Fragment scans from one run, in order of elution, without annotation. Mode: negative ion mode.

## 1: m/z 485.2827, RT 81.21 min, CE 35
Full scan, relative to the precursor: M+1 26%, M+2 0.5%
mass:
280.134, 281.217, 422.443, 423.393, 428.421, 429.265, 430.268, 469.327, 470.287, 471.307
I(rel):
27, 21, 34, 5, 17, 32, 26, 28, 100, 42

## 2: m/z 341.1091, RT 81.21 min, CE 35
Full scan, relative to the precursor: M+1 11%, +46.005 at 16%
mass:
112.942, 118.892, 143.073, 161.030, 178.991, 183.055, 184.012, 185.105, 297.195, 323.285
I(rel):
13, 19, 16, 26, 100, 18, 17, 11, 10, 20

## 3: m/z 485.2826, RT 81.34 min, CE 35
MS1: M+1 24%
mass:
280.163, 413.325, 421.410, 422.427, 428.338, 429.264, 430.292, 469.343, 470.338, 471.386
I(rel):
43, 8, 40, 11, 24, 34, 7, 100, 58, 7

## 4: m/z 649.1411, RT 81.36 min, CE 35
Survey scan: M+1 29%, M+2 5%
mass:
357.309, 563.222, 588.328, 603.614, 605.207, 613.257, 630.277, 631.352
I(rel):
1, 1, 1, 2, 100, 2, 1, 3

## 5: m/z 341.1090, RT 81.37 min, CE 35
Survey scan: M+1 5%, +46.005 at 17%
mass:
112.985, 119.082, 142.953, 160.934, 178.936, 183.029, 183.970, 185.038, 323.368, 325.242
I(rel):
15, 21, 25, 23, 100, 32, 20, 10, 41, 18

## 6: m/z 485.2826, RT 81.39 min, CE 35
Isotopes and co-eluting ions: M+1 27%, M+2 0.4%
mass:
280.138, 413.276, 421.413, 422.439, 428.283, 429.296, 430.380, 469.322, 470.306, 471.313
I(rel):
51, 8, 49, 13, 22, 38, 7, 100, 60, 9

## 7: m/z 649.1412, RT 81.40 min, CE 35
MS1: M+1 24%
mass:
603.301, 605.177
I(rel):
2, 100

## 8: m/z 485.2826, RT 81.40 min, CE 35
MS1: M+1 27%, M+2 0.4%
mass:
280.100, 281.141, 421.401, 422.412, 428.324, 429.241, 430.368, 469.479, 470.347, 471.316
I(rel):
44, 22, 33, 47, 21, 38, 29, 65, 100, 55

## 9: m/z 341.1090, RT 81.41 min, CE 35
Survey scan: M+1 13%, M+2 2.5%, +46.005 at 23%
mass:
112.968, 118.862, 143.009, 161.005, 178.887, 182.960, 184.057, 184.971, 297.183, 323.350
I(rel):
15, 18, 18, 30, 100, 23, 18, 15, 18, 41

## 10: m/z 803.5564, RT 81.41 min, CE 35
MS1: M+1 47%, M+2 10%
mass:
553.120, 733.387, 743.401, 757.463
I(rel):
1, 1, 100, 2

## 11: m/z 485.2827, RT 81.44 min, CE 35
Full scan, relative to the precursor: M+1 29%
mass:
280.150, 421.356, 422.417, 427.248, 428.271, 429.342, 430.315, 469.302, 470.309, 471.346
I(rel):
50, 46, 9, 7, 25, 36, 7, 100, 62, 9

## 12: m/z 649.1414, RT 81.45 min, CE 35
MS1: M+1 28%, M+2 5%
mass:
588.083, 602.311, 605.224
I(rel):
2, 1, 100

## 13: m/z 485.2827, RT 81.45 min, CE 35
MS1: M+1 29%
mass:
280.118, 281.239, 421.350, 422.379, 428.251, 429.308, 430.321, 469.300, 470.366, 471.376
I(rel):
37, 21, 15, 39, 13, 35, 26, 39, 100, 41

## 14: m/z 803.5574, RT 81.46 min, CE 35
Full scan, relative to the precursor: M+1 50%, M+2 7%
mass:
707.293, 723.577, 730.900, 735.424, 736.954, 742.892, 743.530, 757.029, 758.969, 772.930
I(rel):
2, 3, 1, 2, 1, 7, 100, 2, 1, 2

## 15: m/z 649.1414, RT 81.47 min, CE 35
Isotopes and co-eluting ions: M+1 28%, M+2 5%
mass:
355.325, 459.651, 530.211, 545.622, 565.604, 606.060, 608.092, 620.190, 627.567, 631.479
I(rel):
3, 3, 2, 2, 2, 100, 2, 2, 2, 3

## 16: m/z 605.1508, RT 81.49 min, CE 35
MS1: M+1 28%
mass:
269.069, 270.156, 312.124, 456.155, 473.183, 474.177, 545.354, 546.303, 563.145, 564.239
I(rel):
100, 80, 5, 4, 19, 36, 13, 40, 18, 87

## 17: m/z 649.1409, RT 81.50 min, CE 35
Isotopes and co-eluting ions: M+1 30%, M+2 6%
mass:
433.222, 590.490, 604.333, 606.119, 607.074, 608.743, 629.836, 631.633, 632.485, 633.195
I(rel):
2, 1, 3, 100, 1, 1, 1, 2, 3, 2

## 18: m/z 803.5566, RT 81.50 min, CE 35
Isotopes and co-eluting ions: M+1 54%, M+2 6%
mass:
279.265, 547.108, 611.084, 649.222, 723.000, 723.641, 743.421, 749.524, 757.064, 784.884
I(rel):
3, 1, 1, 1, 3, 3, 100, 1, 3, 2

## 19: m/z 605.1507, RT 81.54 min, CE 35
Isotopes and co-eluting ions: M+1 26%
mass:
269.041, 270.143, 443.295, 444.211, 473.164, 474.169, 545.071, 546.207, 563.397, 564.246
I(rel):
100, 80, 4, 6, 15, 43, 6, 40, 19, 80

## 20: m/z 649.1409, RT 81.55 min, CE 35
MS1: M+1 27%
mass:
460.474, 485.111, 499.419, 568.372, 573.476, 588.193, 589.782, 604.163, 606.224, 612.496
I(rel):
1, 2, 2, 1, 2, 1, 3, 1, 100, 2

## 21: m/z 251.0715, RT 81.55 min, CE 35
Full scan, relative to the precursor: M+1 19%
mass:
154.915, 165.118, 193.052, 202.956, 207.147, 209.002, 222.229, 223.124, 231.059, 233.260
I(rel):
14, 17, 18, 13, 89, 54, 66, 100, 12, 69

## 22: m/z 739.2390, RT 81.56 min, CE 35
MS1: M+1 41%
mass:
486.206, 501.306, 544.641, 545.258, 621.514, 631.097, 653.077, 654.963, 694.801, 720.944
I(rel):
6, 100, 4, 43, 4, 13, 7, 4, 5, 13

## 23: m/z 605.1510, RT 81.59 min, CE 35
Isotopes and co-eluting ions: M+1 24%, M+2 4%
mass:
269.057, 270.075, 444.310, 456.291, 473.328, 474.285, 545.194, 546.280, 563.414, 564.301
I(rel):
96, 99, 5, 7, 23, 35, 6, 51, 18, 100

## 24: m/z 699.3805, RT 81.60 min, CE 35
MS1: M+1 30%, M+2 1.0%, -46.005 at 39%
mass:
387.713, 397.252, 437.241, 523.159, 537.319, 631.090, 653.220, 670.840, 681.259, 683.474
I(rel):
2, 4, 3, 4, 3, 3, 100, 2, 4, 3

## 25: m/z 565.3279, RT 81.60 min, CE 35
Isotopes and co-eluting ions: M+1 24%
mass:
269.172, 271.248, 505.264
I(rel):
3, 1, 100

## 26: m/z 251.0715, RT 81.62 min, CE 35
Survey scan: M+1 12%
mass:
188.995, 207.109, 208.155, 209.121, 222.063, 223.077, 224.279, 232.252, 233.160, 235.142
I(rel):
28, 83, 52, 61, 63, 100, 33, 26, 50, 61

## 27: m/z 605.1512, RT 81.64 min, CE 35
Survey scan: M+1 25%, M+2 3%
mass:
269.075, 311.121, 443.207, 455.205, 473.162, 545.183, 563.190
I(rel):
100, 6, 7, 4, 31, 32, 75

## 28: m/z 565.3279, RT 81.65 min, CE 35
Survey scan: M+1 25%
mass:
505.276
I(rel):
100

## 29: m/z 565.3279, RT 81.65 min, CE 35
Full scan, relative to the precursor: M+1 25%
mass:
505.455, 506.413
I(rel):
83, 100

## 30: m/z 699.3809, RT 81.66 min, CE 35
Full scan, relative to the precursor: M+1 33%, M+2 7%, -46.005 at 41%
mass:
278.114, 397.293, 415.183, 513.553, 551.119, 554.992, 610.213, 627.552, 653.068, 655.436
I(rel):
3, 13, 4, 4, 4, 3, 3, 7, 100, 5

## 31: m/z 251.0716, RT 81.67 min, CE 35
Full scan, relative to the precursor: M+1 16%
mass:
163.108, 166.092, 202.994, 207.118, 207.928, 209.266, 221.980, 223.138, 233.145, 251.074
I(rel):
2, 2, 1, 10, 4, 4, 3, 5, 4, 100

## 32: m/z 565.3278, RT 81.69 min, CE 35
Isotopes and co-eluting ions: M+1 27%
mass:
505.297
I(rel):
100

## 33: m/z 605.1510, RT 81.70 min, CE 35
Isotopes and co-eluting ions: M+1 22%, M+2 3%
mass:
269.073, 311.044, 443.242, 455.202, 473.107, 545.143, 563.157
I(rel):
100, 6, 5, 3, 36, 29, 68

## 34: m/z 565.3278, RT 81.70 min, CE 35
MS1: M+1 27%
mass:
505.318, 506.420
I(rel):
100, 49

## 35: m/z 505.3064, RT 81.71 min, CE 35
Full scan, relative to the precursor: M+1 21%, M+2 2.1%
mass:
225.025, 243.144, 277.198, 279.260
I(rel):
3, 2, 1, 100

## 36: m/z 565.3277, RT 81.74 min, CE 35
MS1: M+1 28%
mass:
505.296, 506.306
I(rel):
100, 14

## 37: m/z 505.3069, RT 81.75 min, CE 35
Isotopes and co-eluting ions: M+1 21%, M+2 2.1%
mass:
225.143, 243.199, 279.320
I(rel):
2, 2, 100

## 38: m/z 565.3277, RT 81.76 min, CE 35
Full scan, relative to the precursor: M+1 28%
mass:
505.540, 506.329, 507.325, 549.188
I(rel):
12, 35, 100, 1

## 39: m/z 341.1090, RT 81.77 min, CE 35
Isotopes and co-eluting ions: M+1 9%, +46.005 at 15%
mass:
112.969, 119.003, 142.974, 178.952, 183.042, 184.102, 185.054, 297.152, 323.294, 325.191
I(rel):
22, 21, 19, 100, 37, 35, 18, 14, 59, 25

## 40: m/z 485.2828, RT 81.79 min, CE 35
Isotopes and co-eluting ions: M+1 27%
mass:
280.108, 281.119, 413.249, 421.368, 422.434, 427.474, 428.264, 429.245, 469.388, 470.375
I(rel):
43, 7, 8, 46, 12, 8, 22, 41, 100, 54

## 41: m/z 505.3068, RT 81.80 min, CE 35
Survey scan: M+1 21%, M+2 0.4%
mass:
225.145, 243.167, 279.225, 280.358
I(rel):
2, 2, 100, 1

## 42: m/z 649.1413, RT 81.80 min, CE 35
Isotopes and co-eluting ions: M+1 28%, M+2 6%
mass:
380.419, 505.333, 519.355, 532.480, 564.899, 565.519, 602.930, 605.253, 631.182, 631.783
I(rel):
1, 5, 1, 1, 6, 3, 2, 100, 6, 1

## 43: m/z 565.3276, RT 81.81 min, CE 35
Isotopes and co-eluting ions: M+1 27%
mass:
505.349, 506.529, 507.443
I(rel):
13, 44, 100

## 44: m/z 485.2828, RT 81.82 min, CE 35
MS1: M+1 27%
mass:
280.107, 281.206, 421.359, 422.362, 428.265, 429.327, 430.412, 469.305, 470.322, 471.334
I(rel):
45, 22, 24, 36, 16, 36, 24, 54, 100, 46

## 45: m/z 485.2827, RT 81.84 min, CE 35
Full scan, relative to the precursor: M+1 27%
mass:
280.129, 413.303, 421.360, 422.361, 427.441, 428.302, 429.270, 469.284, 470.297, 471.384
I(rel):
43, 6, 43, 11, 7, 22, 38, 100, 62, 10

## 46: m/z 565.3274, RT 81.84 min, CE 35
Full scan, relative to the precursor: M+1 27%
mass:
505.557, 507.323
I(rel):
15, 100

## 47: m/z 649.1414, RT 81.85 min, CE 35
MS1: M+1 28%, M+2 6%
mass:
298.025, 505.325, 565.156, 572.999, 588.941, 605.243, 606.242, 612.977, 630.934, 631.785
I(rel):
1, 4, 9, 2, 1, 100, 2, 2, 4, 2

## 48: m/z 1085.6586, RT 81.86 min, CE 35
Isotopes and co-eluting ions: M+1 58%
mass:
434.133, 565.366, 643.965, 653.804, 715.330, 753.364, 1025.465, 1041.409, 1048.692, 1069.452
I(rel):
35, 49, 64, 78, 22, 35, 100, 21, 23, 63

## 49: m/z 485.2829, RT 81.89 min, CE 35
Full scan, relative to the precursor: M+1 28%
mass:
280.130, 421.384, 422.480, 427.435, 428.265, 429.307, 455.388, 469.323, 470.301, 471.363
I(rel):
45, 46, 9, 7, 24, 33, 7, 100, 62, 8

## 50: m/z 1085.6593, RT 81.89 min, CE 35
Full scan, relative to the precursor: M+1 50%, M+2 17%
mass:
505.563, 563.171, 564.372, 878.994, 1025.590, 1041.544, 1066.082, 1066.767, 1067.677
I(rel):
16, 100, 50, 59, 27, 32, 16, 27, 27

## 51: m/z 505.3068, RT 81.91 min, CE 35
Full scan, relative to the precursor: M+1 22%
mass:
225.177, 226.180, 243.102, 279.214, 280.287
I(rel):
4, 2, 2, 95, 100

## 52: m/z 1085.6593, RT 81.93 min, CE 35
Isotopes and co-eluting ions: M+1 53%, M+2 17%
mass:
469.298, 516.235, 563.278, 564.189, 643.776, 1023.850, 1065.763
I(rel):
83, 28, 23, 100, 15, 28, 89

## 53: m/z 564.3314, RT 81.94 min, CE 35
mass:
269.077, 270.114, 270.889, 311.110, 312.083, 414.352, 431.258, 432.206, 504.412
I(rel):
46, 51, 1, 1, 3, 1, 4, 19, 100

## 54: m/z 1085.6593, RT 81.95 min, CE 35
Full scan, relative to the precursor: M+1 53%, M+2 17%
mass:
481.058, 505.266, 563.236, 565.532, 723.838, 824.909, 833.380, 891.852, 1066.895, 1068.204
I(rel):
30, 59, 43, 38, 24, 62, 45, 100, 28, 67

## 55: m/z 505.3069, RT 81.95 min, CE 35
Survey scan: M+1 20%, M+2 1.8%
mass:
225.098, 243.024, 279.246, 280.280
I(rel):
4, 3, 100, 99

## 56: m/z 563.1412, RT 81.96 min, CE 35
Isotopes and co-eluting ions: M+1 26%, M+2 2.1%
mass:
269.079, 311.213, 413.241, 431.224, 443.152
I(rel):
100, 3, 2, 19, 3

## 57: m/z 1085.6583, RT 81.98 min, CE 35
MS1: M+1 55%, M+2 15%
mass:
404.273, 441.358, 476.067, 506.655, 565.330, 890.148, 1026.476, 1068.219
I(rel):
100, 45, 52, 54, 33, 50, 43, 57

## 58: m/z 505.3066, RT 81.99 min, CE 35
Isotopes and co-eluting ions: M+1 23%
mass:
225.055, 243.130, 279.247, 280.296
I(rel):
3, 2, 80, 100

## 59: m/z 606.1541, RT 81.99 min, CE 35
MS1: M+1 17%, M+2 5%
mass:
269.139, 270.025, 312.120, 444.175, 473.138, 474.132, 545.542, 546.177, 563.099, 564.184
I(rel):
100, 83, 5, 7, 12, 38, 6, 27, 10, 71

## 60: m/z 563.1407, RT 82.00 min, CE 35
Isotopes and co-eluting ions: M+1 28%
mass:
269.032, 311.226, 413.029, 431.185, 443.182, 545.417
I(rel):
100, 4, 1, 19, 4, 1

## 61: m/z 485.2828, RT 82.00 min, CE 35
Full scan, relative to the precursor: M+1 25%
mass:
280.183, 281.215, 421.334, 422.398, 428.232, 429.269, 430.365, 469.367, 470.313, 471.339
I(rel):
42, 27, 21, 43, 22, 35, 35, 39, 100, 39

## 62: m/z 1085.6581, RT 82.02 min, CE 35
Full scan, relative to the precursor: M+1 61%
mass:
430.960, 564.334, 565.148, 566.362, 586.107, 717.826, 801.479, 1063.789, 1065.581, 1067.149
I(rel):
37, 19, 30, 34, 29, 22, 36, 36, 100, 60

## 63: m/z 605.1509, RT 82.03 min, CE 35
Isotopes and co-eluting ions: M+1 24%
mass:
269.063, 270.027, 311.174, 444.211, 473.159, 474.241, 545.278, 546.256, 563.147, 564.199
I(rel):
100, 90, 5, 9, 19, 39, 5, 25, 12, 76

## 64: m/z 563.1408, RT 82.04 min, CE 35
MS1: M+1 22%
mass:
269.055, 311.128, 413.246, 431.222, 443.270
I(rel):
100, 3, 1, 18, 3

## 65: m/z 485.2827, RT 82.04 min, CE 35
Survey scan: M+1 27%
mass:
280.142, 281.140, 421.337, 422.351, 428.354, 429.278, 430.307, 469.352, 470.311, 471.364
I(rel):
42, 22, 32, 34, 22, 37, 23, 61, 100, 45

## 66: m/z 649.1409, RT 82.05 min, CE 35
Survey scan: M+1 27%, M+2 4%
mass:
447.076, 499.406, 505.304, 506.435, 522.147, 565.998, 591.402, 605.375, 606.271, 631.403
I(rel):
3, 3, 4, 5, 6, 2, 4, 8, 100, 5

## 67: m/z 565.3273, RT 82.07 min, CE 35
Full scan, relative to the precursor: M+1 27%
mass:
505.286
I(rel):
100

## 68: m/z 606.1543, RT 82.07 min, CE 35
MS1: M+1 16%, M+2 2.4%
mass:
269.096, 270.135, 312.179, 443.321, 444.263, 473.137, 474.134, 546.206, 563.277, 564.286
I(rel):
100, 82, 6, 5, 6, 18, 37, 25, 16, 67

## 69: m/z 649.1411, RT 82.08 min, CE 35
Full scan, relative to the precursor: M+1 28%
mass:
461.403, 505.420, 547.814, 566.367, 585.093, 591.877, 605.220, 606.128, 631.295, 632.593
I(rel):
4, 8, 6, 4, 4, 4, 14, 100, 7, 6

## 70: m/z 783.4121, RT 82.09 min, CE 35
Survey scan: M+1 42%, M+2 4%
mass:
237.275, 249.189, 253.077, 473.327, 517.373, 695.231, 731.418, 739.167, 749.465, 765.293
I(rel):
41, 33, 6, 6, 22, 8, 4, 8, 100, 7

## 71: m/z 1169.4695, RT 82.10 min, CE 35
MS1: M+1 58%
mass:
838.411, 1069.322, 1105.547, 1107.180, 1150.816
I(rel):
22, 100, 38, 27, 71

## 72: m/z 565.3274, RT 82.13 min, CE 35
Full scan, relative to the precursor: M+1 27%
mass:
504.699, 505.322
I(rel):
8, 100

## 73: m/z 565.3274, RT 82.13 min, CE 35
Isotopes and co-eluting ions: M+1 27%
mass:
505.336, 506.365
I(rel):
100, 5

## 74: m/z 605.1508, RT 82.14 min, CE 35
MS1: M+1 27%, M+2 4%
mass:
268.193, 269.086, 311.148, 443.126, 455.256, 473.114, 545.139, 563.134
I(rel):
1, 100, 4, 5, 2, 31, 19, 53

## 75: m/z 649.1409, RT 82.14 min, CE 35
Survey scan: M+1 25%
mass:
342.964, 379.368, 490.811, 568.236, 603.900, 606.185, 618.191, 619.222, 631.561, 632.591
I(rel):
2, 2, 2, 3, 2, 100, 2, 2, 8, 4

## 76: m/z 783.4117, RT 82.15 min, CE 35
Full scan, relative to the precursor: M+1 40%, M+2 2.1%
mass:
237.098, 249.200, 253.230, 499.284, 507.215, 517.290, 551.378, 695.429, 739.343, 749.452
I(rel):
50, 43, 4, 8, 5, 19, 6, 14, 5, 100

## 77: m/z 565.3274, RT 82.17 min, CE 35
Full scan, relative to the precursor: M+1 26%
mass:
505.300
I(rel):
100

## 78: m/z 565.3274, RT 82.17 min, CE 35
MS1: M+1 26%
mass:
505.345, 506.418
I(rel):
100, 77

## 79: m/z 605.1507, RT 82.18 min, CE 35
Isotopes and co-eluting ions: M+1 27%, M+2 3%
mass:
269.058, 311.191, 443.246, 455.127, 473.157, 545.168, 563.160
I(rel):
100, 4, 4, 2, 29, 24, 55

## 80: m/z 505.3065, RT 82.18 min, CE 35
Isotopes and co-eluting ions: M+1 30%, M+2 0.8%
mass:
225.157, 243.112, 279.215, 280.231
I(rel):
3, 1, 100, 1

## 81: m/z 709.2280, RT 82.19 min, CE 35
mass:
279.308, 428.992, 447.284, 459.281, 471.220, 514.457, 515.185, 684.613, 690.693, 691.490
I(rel):
100, 1, 11, 1, 86, 10, 44, 1, 2, 11

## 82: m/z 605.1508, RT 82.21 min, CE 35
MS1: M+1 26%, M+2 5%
mass:
268.029, 269.084, 311.171, 443.150, 455.240, 473.182, 545.171, 563.170
I(rel):
2, 100, 4, 6, 2, 29, 27, 68

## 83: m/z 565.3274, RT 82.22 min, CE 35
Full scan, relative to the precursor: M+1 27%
mass:
505.331, 506.364
I(rel):
100, 47

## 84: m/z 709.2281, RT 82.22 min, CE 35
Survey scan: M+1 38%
mass:
279.244, 447.256, 456.363, 471.301, 514.477, 515.157, 665.415, 690.568, 691.324
I(rel):
82, 11, 3, 100, 11, 60, 2, 2, 5

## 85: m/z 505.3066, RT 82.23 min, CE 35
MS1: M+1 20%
mass:
225.192, 243.190, 277.321, 279.252, 459.335
I(rel):
3, 2, 1, 100, 1

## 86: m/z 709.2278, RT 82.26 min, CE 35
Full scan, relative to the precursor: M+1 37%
mass:
279.244, 447.284, 456.344, 459.303, 471.212, 514.468, 515.091, 691.233
I(rel):
63, 9, 2, 1, 100, 4, 59, 3

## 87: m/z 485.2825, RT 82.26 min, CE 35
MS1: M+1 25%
mass:
280.134, 421.379, 422.471, 427.442, 428.340, 429.279, 430.299, 469.269, 470.300, 471.327
I(rel):
50, 48, 12, 8, 24, 37, 7, 100, 64, 8

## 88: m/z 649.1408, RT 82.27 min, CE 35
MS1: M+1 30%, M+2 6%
mass:
311.001, 542.587, 588.085, 605.252, 631.232
I(rel):
1, 1, 3, 100, 2

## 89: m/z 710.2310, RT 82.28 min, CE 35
mass:
279.257, 429.381, 447.329, 448.372, 471.273, 472.379, 514.955, 515.555, 516.164, 691.295
I(rel):
100, 1, 15, 2, 56, 10, 52, 2, 6, 5

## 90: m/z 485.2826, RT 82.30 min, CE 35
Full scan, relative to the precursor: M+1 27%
mass:
280.123, 281.255, 421.351, 422.435, 427.479, 428.287, 429.347, 469.267, 470.298, 471.396
I(rel):
46, 6, 45, 12, 7, 24, 37, 100, 65, 9

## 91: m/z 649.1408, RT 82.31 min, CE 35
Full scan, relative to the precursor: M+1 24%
mass:
564.948, 605.286, 606.221, 631.222
I(rel):
2, 100, 2, 3

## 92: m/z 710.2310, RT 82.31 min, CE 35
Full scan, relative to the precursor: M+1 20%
mass:
279.232, 280.286, 447.341, 448.359, 471.217, 472.237, 514.422, 515.089, 516.136, 691.402
I(rel):
100, 11, 14, 2, 68, 11, 8, 55, 4, 4

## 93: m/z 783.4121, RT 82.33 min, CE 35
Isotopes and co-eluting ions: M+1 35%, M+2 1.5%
mass:
237.128, 249.242, 253.125, 473.093, 499.271, 517.378, 695.325, 737.241, 749.428, 765.020
I(rel):
53, 39, 11, 7, 5, 12, 9, 4, 100, 5

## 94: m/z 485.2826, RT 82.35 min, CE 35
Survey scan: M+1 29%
mass:
280.192, 413.189, 421.372, 422.439, 427.269, 428.278, 429.288, 469.311, 470.325, 471.290
I(rel):
50, 9, 47, 11, 6, 27, 39, 100, 68, 9

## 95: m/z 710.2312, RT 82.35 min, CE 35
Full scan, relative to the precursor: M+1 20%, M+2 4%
mass:
279.272, 280.278, 369.251, 447.321, 471.265, 472.249, 514.392, 515.066, 516.078, 691.413
I(rel):
100, 11, 1, 14, 80, 13, 4, 68, 5, 6

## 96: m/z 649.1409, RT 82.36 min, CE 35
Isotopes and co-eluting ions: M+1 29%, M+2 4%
mass:
311.308, 517.606, 545.406, 588.073, 605.108, 606.140, 631.379
I(rel):
1, 1, 1, 1, 100, 1, 3

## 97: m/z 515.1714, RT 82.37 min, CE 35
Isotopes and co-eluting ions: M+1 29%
mass:
193.027, 277.721, 312.383, 456.174, 469.155, 471.283, 479.651, 483.250, 496.552, 497.242
I(rel):
54, 14, 4, 9, 7, 100, 6, 17, 9, 13

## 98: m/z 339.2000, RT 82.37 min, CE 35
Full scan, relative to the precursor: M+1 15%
mass:
170.059, 183.065, 184.050, 197.115, 225.143, 239.208, 275.280, 295.276, 321.315, 323.266
I(rel):
6, 100, 9, 5, 3, 5, 5, 7, 22, 3

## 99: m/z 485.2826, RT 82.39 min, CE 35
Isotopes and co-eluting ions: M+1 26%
mass:
280.194, 281.220, 421.389, 422.409, 428.340, 429.272, 430.311, 469.474, 470.372, 471.390
I(rel):
48, 22, 33, 44, 22, 42, 23, 74, 100, 38

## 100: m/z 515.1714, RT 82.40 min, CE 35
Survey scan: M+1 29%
mass:
193.005, 307.237, 347.202, 353.202, 455.698, 456.364, 469.250, 471.281, 483.228, 497.416
I(rel):
61, 7, 6, 5, 11, 5, 9, 100, 20, 10

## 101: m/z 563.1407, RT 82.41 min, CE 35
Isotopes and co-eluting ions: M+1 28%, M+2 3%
mass:
269.071, 311.048, 413.209, 431.166, 443.041
I(rel):
100, 3, 1, 17, 3

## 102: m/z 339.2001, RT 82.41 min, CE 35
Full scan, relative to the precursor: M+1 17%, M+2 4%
mass:
169.968, 182.983, 184.016, 197.073, 226.111, 239.105, 279.260, 295.360, 321.222, 323.232
I(rel):
6, 100, 8, 7, 3, 6, 3, 4, 23, 5

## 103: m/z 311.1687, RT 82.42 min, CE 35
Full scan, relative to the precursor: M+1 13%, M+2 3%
mass:
169.918, 182.948, 184.081, 197.081, 198.048, 247.202, 249.214, 267.095, 283.032, 293.302
I(rel):
3, 100, 8, 3, 12, 7, 6, 8, 3, 24

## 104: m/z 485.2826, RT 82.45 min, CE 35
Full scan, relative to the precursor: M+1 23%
mass:
280.124, 281.212, 421.371, 422.380, 428.236, 429.250, 430.301, 469.322, 470.336, 471.384
I(rel):
27, 26, 8, 38, 15, 28, 27, 27, 100, 51

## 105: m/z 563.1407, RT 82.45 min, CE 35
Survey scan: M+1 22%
mass:
269.055, 293.071, 311.141, 413.188, 431.130, 443.062, 545.671
I(rel):
100, 1, 5, 2, 20, 4, 1

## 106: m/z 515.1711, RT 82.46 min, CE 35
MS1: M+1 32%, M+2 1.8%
mass:
193.033, 283.128, 309.290, 335.314, 456.207, 469.366, 471.137, 483.233, 496.384, 497.365
I(rel):
86, 7, 7, 9, 10, 11, 100, 25, 13, 17

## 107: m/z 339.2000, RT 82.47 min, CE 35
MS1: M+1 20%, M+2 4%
mass:
170.022, 182.986, 184.058, 197.126, 225.150, 239.038, 279.116, 295.233, 321.261, 323.198
I(rel):
5, 100, 12, 7, 4, 3, 3, 7, 24, 4

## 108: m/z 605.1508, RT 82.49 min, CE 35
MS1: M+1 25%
mass:
269.091, 270.088, 311.118, 444.284, 473.121, 474.153, 545.320, 546.134, 563.190, 564.153
I(rel):
94, 73, 4, 9, 21, 39, 12, 44, 20, 100

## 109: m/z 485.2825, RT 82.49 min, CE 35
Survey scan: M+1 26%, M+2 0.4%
mass:
280.144, 281.183, 421.504, 422.378, 428.114, 429.225, 430.375, 469.413, 470.319, 471.392
I(rel):
29, 24, 12, 43, 12, 28, 28, 26, 100, 53

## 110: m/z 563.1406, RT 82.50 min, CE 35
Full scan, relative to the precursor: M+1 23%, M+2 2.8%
mass:
269.163, 293.297, 310.990, 413.258, 431.266, 443.257
I(rel):
100, 1, 3, 2, 21, 5

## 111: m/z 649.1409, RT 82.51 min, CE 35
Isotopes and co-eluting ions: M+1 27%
mass:
311.368, 587.711, 600.642, 603.675, 604.478, 605.181, 606.178, 621.439, 631.225, 632.115
I(rel):
2, 3, 4, 2, 4, 6, 100, 2, 9, 12

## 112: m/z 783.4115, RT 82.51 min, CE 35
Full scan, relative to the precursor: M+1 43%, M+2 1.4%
mass:
237.302, 238.275, 249.300, 250.190, 454.278, 507.372, 517.377, 518.435, 749.813, 750.547
I(rel):
36, 13, 24, 7, 34, 8, 7, 7, 11, 100

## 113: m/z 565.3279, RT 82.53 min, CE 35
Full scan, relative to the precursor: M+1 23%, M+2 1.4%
mass:
269.107, 270.102, 271.166, 505.259
I(rel):
2, 1, 2, 100

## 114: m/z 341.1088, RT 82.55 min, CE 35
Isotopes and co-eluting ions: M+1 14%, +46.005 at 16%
mass:
143.034, 160.950, 178.948, 183.003, 184.004, 279.288, 297.341, 322.289, 323.271, 325.143
I(rel):
18, 22, 100, 33, 21, 23, 31, 16, 92, 27

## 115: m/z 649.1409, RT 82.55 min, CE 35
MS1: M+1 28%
mass:
441.359, 473.409, 516.072, 520.416, 551.299, 587.553, 604.474, 606.255, 631.669, 632.849
I(rel):
4, 5, 3, 3, 3, 4, 5, 100, 5, 4

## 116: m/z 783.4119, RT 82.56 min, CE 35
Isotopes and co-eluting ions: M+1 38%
mass:
237.113, 238.196, 249.267, 454.066, 517.355, 518.261, 696.600, 748.605, 749.519, 750.474
I(rel):
35, 25, 52, 15, 9, 12, 8, 9, 7, 100

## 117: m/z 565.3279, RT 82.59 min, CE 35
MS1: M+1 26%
mass:
269.034, 270.067, 271.141, 505.301
I(rel):
3, 1, 2, 100

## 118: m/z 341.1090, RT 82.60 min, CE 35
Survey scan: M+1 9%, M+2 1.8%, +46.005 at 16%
mass:
113.090, 118.929, 142.917, 160.901, 178.977, 182.953, 184.026, 297.279, 323.233, 324.755
I(rel):
19, 13, 22, 21, 100, 34, 27, 29, 55, 13

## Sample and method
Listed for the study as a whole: Petroselinum crispum, blank sample
Mass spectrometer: LTQ-FT (Thermo Fisher Scientific)
Sample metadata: tissue: shoot; cultivar: Paramount; organism: Petroselinum crispum; treatment: greenhouse grown, 15N labeled
Study: LC-MS analysis of parsley
Repository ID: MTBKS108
